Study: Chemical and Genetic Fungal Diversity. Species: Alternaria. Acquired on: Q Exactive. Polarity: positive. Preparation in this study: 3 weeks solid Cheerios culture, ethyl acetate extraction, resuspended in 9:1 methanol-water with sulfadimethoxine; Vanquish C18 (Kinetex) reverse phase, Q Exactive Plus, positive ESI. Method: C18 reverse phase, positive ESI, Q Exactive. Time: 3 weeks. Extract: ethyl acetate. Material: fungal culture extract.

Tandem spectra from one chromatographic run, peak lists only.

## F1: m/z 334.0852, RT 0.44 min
293.058 100
288.053 97
270.042 82
311.069 25
158.974 11
294.062 10
252.031 7
289.056 7
271.044 6
176.985 5

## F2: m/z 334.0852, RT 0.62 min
288.053 100
293.058 96
270.042 90
311.069 24
158.974 12
252.031 9
294.062 9
289.056 7
176.985 7
271.045 6

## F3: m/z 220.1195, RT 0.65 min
136.062 100
220.118 53
120.058 21
202.109 14
80.026 7
175.075 6
185.082 5
123.117 4
95.086 4
81.070 4

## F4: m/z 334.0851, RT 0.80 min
293.058 100
288.053 95
270.042 85
311.069 24
158.974 12
252.031 9
294.062 8
289.056 7
334.085 7
271.046 6

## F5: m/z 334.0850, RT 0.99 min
293.058 100
288.053 82
270.042 74
311.069 25
158.974 10
294.062 9
289.056 7
252.031 7
334.086 6
100.076 6

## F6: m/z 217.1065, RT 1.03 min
217.104 100
159.065 50
181.086 47
85.065 44
176.972 41
99.044 34
67.054 33
93.070 30
84.081 29
121.065 29

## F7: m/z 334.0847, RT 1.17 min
293.058 100
288.053 84
270.042 78
311.069 27
158.974 10
294.062 9
252.031 7
334.084 6
289.056 6
271.045 5

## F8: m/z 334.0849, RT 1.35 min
293.058 100
288.053 77
270.043 75
311.069 26
158.974 9
294.062 9
299.035 8
252.031 6
287.034 6
289.056 5

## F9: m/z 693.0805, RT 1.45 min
357.038 100
359.035 92
358.042 24
360.038 6
682.066 4
137.174 3

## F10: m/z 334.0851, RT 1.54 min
293.059 100
288.053 71
270.043 65
311.069 24
299.035 20
287.035 20
158.974 9
294.062 8
252.031 8
257.025 6

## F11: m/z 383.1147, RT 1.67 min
301.032 100
289.032 87
236.023 39
319.042 25
302.036 25
290.035 24
254.034 19
259.021 18
303.030 16
360.250 14

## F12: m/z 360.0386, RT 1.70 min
360.038 100
116.107 7
257.090 6
319.195 2
216.123 2
123.117 2

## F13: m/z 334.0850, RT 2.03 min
293.059 100
288.053 85
270.043 78
311.069 24
158.974 10
294.062 9
289.056 7
252.031 6
334.086 6
271.046 6

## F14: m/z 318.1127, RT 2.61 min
272.081 100
290.091 27
254.070 12
295.097 8
273.084 6
102.091 6
278.050 4
301.145 3
236.058 3
229.074 3

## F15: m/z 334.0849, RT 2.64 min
293.058 100
288.053 79
270.042 72
311.069 26
158.974 10
294.062 10
334.087 9
252.031 7
289.056 6
271.045 5

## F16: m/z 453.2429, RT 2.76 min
195.099 100
165.088 87
151.073 58
227.125 19
413.267 7
163.073 5
197.115 5
196.103 4
271.152 3
241.141 2

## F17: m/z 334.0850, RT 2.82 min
293.058 100
288.053 81
270.042 66
265.039 58
311.069 24
247.028 23
283.049 20
165.024 16
334.085 12
294.066 9

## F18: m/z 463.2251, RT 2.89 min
249.107 100
463.225 20
205.081 20
237.107 13
250.110 6
293.133 1

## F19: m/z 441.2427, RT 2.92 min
195.099 100
165.088 94
153.088 88
183.099 62
345.165 35
151.073 25
227.125 20
181.083 19
215.125 8
409.217 8

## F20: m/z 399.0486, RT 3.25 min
399.048 100
339.027 40
340.031 4
273.076 2
299.100 2
303.028 2
263.058 1
352.044 1
304.033 1
57.070 1

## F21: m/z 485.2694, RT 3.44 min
195.099 100
165.088 58
227.125 23
151.073 8
207.099 6
177.088 5
196.102 4
239.125 4
357.163 4
389.190 3

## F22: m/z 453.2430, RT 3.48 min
195.099 100
165.088 61
227.125 22
207.099 9
177.088 9
151.073 5
283.151 5
196.103 4
239.125 2
166.092 2

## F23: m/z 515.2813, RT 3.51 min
195.099 100
165.088 78
207.099 62
177.088 50
163.073 44
239.125 39
357.164 37
151.073 34
389.191 30
225.110 22

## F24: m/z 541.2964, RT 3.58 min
195.099 100
207.099 88
165.088 87
177.088 77
283.151 48
151.073 39
163.073 31
239.125 29
301.162 14
315.178 10

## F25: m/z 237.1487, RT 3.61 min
87.044 100
115.039 75
219.138 61
237.147 55
196.097 45
81.070 34
159.117 29
191.070 28
107.086 25
173.133 24

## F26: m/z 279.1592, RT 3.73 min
243.138 100
137.060 78
123.080 75
279.157 63
261.148 61
81.070 54
109.065 52
95.086 48
151.075 41
225.127 41

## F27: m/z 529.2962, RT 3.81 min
195.099 100
165.088 81
207.099 71
177.088 64
283.151 35
223.130 28
239.125 19
183.099 17
225.109 17
253.141 17

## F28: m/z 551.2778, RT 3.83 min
337.159 100
551.278 41
249.107 39
293.133 32
325.159 30
205.081 14
369.186 10
338.162 9
237.107 7
313.158 5

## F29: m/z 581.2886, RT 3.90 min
337.159 100
249.107 58
519.251 48
551.278 39
325.159 20
217.081 16
293.133 16
261.107 14
487.225 12
205.081 9

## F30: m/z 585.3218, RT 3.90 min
195.099 100
165.088 83
207.099 30
177.088 22
283.151 22
271.151 7
301.162 6
289.162 5
241.141 4
196.102 4

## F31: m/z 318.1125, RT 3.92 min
272.081 100
290.091 24
295.096 15
254.070 14
148.076 12
273.084 7
301.143 4
236.058 4
277.086 4
229.075 3

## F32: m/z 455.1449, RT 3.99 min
437.134 100
455.146 72
438.138 16
390.098 4
409.141 4
276.055 4
99.043 3
349.118 3
419.125 3
111.079 3

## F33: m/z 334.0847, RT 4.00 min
293.058 100
288.053 68
270.042 66
311.069 21
334.085 13
294.061 9
158.974 8
252.031 7
317.138 5
177.091 5

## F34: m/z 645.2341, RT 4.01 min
392.067 100
448.129 85
336.004 14
449.132 11
393.069 11
345.017 6
374.055 5
350.055 3
334.996 2
278.983 2

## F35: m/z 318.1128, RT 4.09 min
272.081 100
290.091 26
295.096 19
254.070 13
273.084 6
277.086 5
236.058 4
301.144 3
278.051 3
229.075 3

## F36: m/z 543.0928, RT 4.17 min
325.034 100
279.029 16
543.092 15
326.038 9
251.034 5
207.099 5
177.088 5
310.011 5
497.087 4
208.102 3

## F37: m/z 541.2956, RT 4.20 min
207.099 100
177.088 90
283.151 60
195.099 20
165.088 15
301.162 13
253.141 6
208.102 5
284.154 4
315.177 4

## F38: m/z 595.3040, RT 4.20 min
337.159 100
369.185 47
249.107 35
595.303 31
338.162 9
370.188 4
250.110 2

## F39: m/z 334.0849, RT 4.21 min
293.058 100
288.053 65
270.042 62
272.092 25
334.084 23
311.069 23
300.087 10
294.061 9
158.974 9
252.031 6

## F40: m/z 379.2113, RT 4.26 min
379.209 100
123.044 47
81.070 34
339.131 34
123.117 33
143.095 31
222.022 29
95.086 29
361.199 27
202.108 27

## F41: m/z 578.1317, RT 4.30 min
272.092 100
261.040 98
217.050 65
542.108 45
516.130 41
189.055 29
470.123 24
560.119 23
282.076 22
514.113 21

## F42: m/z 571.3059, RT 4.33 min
207.099 100
177.088 87
283.151 54
195.099 25
165.088 20
163.073 16
301.162 16
239.125 11
253.141 10
225.109 8

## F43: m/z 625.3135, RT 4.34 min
563.277 100
249.107 98
337.159 95
595.304 48
369.186 47
367.170 40
217.081 30
625.314 21
261.107 20
399.196 18

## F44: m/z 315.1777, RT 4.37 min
177.088 100
207.099 53
253.141 8
283.151 7
204.078 6
149.060 4
178.092 4
274.053 3
163.073 3
287.071 3

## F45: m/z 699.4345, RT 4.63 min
369.195 100
387.205 29
269.106 16
410.221 14
351.184 13
370.198 11
699.435 11
333.173 9
229.075 6
287.117 4

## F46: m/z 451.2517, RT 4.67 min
177.088 100
207.099 96
283.151 52
253.141 14
301.162 11
329.193 8
434.196 6
377.214 5
246.076 5
208.102 5

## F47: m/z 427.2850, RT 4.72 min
267.174 100
427.282 60
85.065 50
409.273 50
249.164 33
113.060 30
391.263 24
143.086 19
209.133 17
297.221 16

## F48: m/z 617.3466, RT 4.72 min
195.099 100
207.099 88
177.088 81
165.088 77
283.151 48
301.162 12
271.152 9
253.141 9
289.162 6
377.214 6

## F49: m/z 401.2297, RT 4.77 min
401.233 100
247.167 85
248.170 8
177.052 6
327.193 1

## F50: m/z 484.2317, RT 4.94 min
484.225 100
329.172 27
272.126 24
314.136 15
466.219 15
235.094 9
349.198 5
443.279 5
296.126 4
448.206 3

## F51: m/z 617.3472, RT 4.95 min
207.099 100
195.099 90
177.088 78
165.088 52
283.151 49
237.110 37
253.141 26
223.130 26
239.125 22
313.162 20

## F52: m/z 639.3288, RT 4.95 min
337.159 100
325.159 58
293.133 49
639.329 28
338.162 8
217.081 4
326.162 3
294.136 3
261.107 3
263.123 2

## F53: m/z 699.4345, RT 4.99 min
369.195 100
387.205 65
410.221 28
699.435 22
351.184 18
229.075 15
370.198 11
388.209 8
247.085 6
333.173 5

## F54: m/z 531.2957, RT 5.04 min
531.291 100
513.284 48
113.060 43
85.065 42
409.273 41
267.174 39
273.039 39
297.221 39
335.219 38
259.060 37

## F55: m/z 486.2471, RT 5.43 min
289.050 100
298.141 64
486.248 37
432.087 31
263.070 25
303.065 24
180.066 15
290.053 14
162.055 13
349.198 13

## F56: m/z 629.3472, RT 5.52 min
207.099 100
177.088 91
283.151 58
301.162 14
253.141 5
208.102 5
269.136 4
284.154 4
178.092 3
315.177 3

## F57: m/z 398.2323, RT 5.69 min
304.154 100
370.238 90
210.113 67
398.235 64
245.151 58
188.056 45
177.052 44
173.133 39
190.050 37
227.179 32

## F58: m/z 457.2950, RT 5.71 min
457.298 100
243.138 78
123.117 62
119.086 62
81.070 61
95.086 56
439.286 55
313.216 46
83.086 41
189.091 41

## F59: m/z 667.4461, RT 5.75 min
353.200 100
371.210 61
667.445 37
394.226 37
241.111 27
259.122 20
354.203 12
372.214 7
395.230 5
264.127 5

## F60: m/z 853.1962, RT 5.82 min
273.076 100
217.050 33
245.045 22
243.065 15
255.065 11
271.060 9
499.102 8
274.079 8
272.068 8
501.118 8

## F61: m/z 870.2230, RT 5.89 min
273.076 100
217.050 61
245.045 35
243.065 25
499.103 23
545.108 22
255.065 17
501.118 15
272.068 13
517.113 13

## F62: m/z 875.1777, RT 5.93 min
585.100 100
586.104 22
296.029 21
311.053 20
294.050 15
567.090 13
265.047 13
312.060 9
313.068 8
318.300 8

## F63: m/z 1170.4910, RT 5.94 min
318.300 100
300.290 25
282.279 23
319.303 9
270.279 4
264.269 4
252.269 2
301.293 2
95.086 2
283.283 2

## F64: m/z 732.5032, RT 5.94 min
318.300 100
60.045 58
300.290 20
282.279 17
319.304 12
270.279 3
301.293 2
264.269 2
95.086 2
283.283 2

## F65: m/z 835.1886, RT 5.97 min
273.076 100
217.050 45
191.034 37
337.071 32
243.065 32
245.045 31
499.103 18
501.119 17
272.068 16
271.060 14

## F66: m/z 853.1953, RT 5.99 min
273.076 100
217.050 42
245.045 25
243.065 23
501.118 17
255.065 14
499.103 12
545.109 12
271.060 11
337.071 11

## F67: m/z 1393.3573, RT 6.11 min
505.139 100
541.160 73
523.150 58
506.142 12
542.164 8
524.153 7
477.144 3
490.115 2
462.122 1
394.131 1

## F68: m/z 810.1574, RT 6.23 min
506.123 100
524.134 47
507.129 36
792.146 25
492.107 22
759.112 18
774.134 12
525.138 11
777.123 10
519.071 10

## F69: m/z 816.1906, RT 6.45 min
506.123 100
524.134 44
507.127 30
525.139 10
463.105 6
780.168 4
478.129 3
798.175 3
797.173 3
395.114 2

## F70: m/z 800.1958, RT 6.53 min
506.124 100
524.134 52
507.127 28
764.173 14
525.138 12
508.101 9
509.110 9
782.182 5
463.104 5
765.178 5

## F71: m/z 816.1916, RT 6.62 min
507.131 100
506.124 64
524.135 23
525.142 22
508.135 22
492.108 10
780.169 8
463.105 6
464.111 5
526.147 4

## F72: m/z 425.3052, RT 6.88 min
425.309 100
407.295 83
69.070 62
81.070 36
83.086 34
408.215 32
95.086 32
390.207 30
264.151 27
173.096 26

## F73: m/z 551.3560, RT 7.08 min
551.356 100
184.073 20
465.246 2
185.077 2
86.096 2
199.094 1
111.042 1
127.037 1
171.063 1
287.146 1

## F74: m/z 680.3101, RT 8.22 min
465.132 100
609.262 87
680.310 43
412.157 37
438.145 30
637.293 26
610.264 16
364.072 15
421.142 14
466.135 13

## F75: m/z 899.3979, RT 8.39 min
609.262 100
680.311 93
465.132 89
412.157 34
637.293 27
610.264 22
681.314 22
438.145 19
899.398 17
184.074 14

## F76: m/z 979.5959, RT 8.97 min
979.595 100
699.355 43
537.303 32
306.279 11
700.358 8
817.543 5
538.307 4
365.105 4
184.073 3
575.503 3

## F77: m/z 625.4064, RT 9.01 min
333.204 100
625.407 60
315.193 27
334.207 9
316.196 2
607.397 2

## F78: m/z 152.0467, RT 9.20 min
111.020 100
88.004 38
112.018 28
89.002 11
97.010 9
115.964 8
100.014 7
133.975 4
78.999 4
138.980 4

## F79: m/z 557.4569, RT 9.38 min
557.453 100
81.070 42
95.086 42
109.101 26
67.054 25
279.232 21
123.117 18
69.070 15
133.101 12
147.117 12

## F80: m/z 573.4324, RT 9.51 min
177.088 100
207.099 58
283.151 19
253.141 14
270.279 10
329.193 9
277.216 7
465.355 6
81.070 5
95.086 4

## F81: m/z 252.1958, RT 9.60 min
126.091 100
252.198 61
70.065 42
96.044 36
195.117 21
234.185 21
209.133 8
109.101 8
127.112 6
157.101 6

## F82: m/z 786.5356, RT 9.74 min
184.073 100
185.077 11
86.096 11
125.000 5
333.097 3
60.081 3
445.222 3
315.087 2
389.160 2
186.078 2

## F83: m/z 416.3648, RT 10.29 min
151.075 100
416.365 77
191.107 29
150.068 27
152.083 11
164.083 5
177.091 4
192.110 3
200.092 2
398.269 2

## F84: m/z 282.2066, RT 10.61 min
282.205 100
84.081 60
102.091 58
264.196 28
97.101 28
83.086 26
128.071 26
69.070 25
95.086 23
81.070 20

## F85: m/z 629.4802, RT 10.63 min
474.313 100
586.438 46
530.376 44
418.250 41
362.188 18
475.316 16
587.442 11
531.379 9
419.253 7
306.125 4

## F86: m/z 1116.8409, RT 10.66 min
919.734 100
1116.841 73
920.738 36
220.094 34
639.495 24
319.224 15
321.240 11
637.478 11
918.724 10
95.084 9

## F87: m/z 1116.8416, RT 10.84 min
919.735 100
1116.840 68
920.739 33
220.095 30
639.495 26
319.224 17
321.240 11
637.480 11
918.724 8
95.084 7

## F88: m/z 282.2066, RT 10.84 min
282.204 100
102.091 74
84.081 74
97.101 39
69.070 37
264.196 31
83.086 30
81.070 28
128.071 28
95.086 27

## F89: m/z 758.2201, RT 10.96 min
299.062 100
91.057 50
167.056 45
184.073 41
359.028 40
239.095 31
225.043 23
114.073 20
344.976 16
73.047 16

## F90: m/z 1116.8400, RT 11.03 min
919.734 100
1116.840 74
920.738 31
220.094 25
639.495 23
319.224 13
321.240 9
637.479 9
918.721 8
81.069 6

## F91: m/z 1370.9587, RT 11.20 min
495.266 100
663.453 76
551.329 62
607.391 52
439.203 39
664.456 38
496.269 35
552.332 26
608.394 23
383.140 13

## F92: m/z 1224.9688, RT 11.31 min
306.279 100
495.266 62
439.203 34
324.290 31
551.329 27
607.391 22
663.453 17
383.141 13
496.269 10
307.284 9

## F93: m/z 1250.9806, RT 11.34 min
306.279 100
495.266 57
324.290 36
439.203 31
607.391 30
551.329 29
308.295 26
663.453 24
383.141 14
326.305 10

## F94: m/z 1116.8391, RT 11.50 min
919.735 100
1116.840 78
220.094 29
920.738 29
639.495 23
319.224 15
637.479 11
321.240 10
918.724 9
95.084 7

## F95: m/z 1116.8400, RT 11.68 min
919.735 100
1116.841 77
220.094 30
920.738 30
639.495 24
319.224 13
637.480 10
321.240 10
81.068 7
95.084 6

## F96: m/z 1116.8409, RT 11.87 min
919.735 100
1116.841 72
920.738 36
220.094 28
639.495 26
319.224 15
637.479 10
321.240 9
81.068 5
95.084 5

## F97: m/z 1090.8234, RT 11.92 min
893.719 100
1090.824 76
894.723 34
220.095 28
319.224 26
309.279 23
637.479 19
310.282 13
613.480 11
95.084 7

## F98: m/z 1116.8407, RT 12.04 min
919.735 100
1116.841 72
920.738 34
220.095 26
639.495 24
319.224 13
321.240 11
637.480 9
104.105 6
81.068 5

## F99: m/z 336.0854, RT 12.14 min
229.960 100
336.086 46
313.069 44
238.996 31
295.059 27
290.876 17
272.866 16
232.871 15
233.991 12
295.881 10

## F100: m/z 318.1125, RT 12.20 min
272.081 100
295.097 37
290.091 27
254.070 14
278.175 13
318.113 12
277.086 8
273.084 7
272.855 7
236.058 4
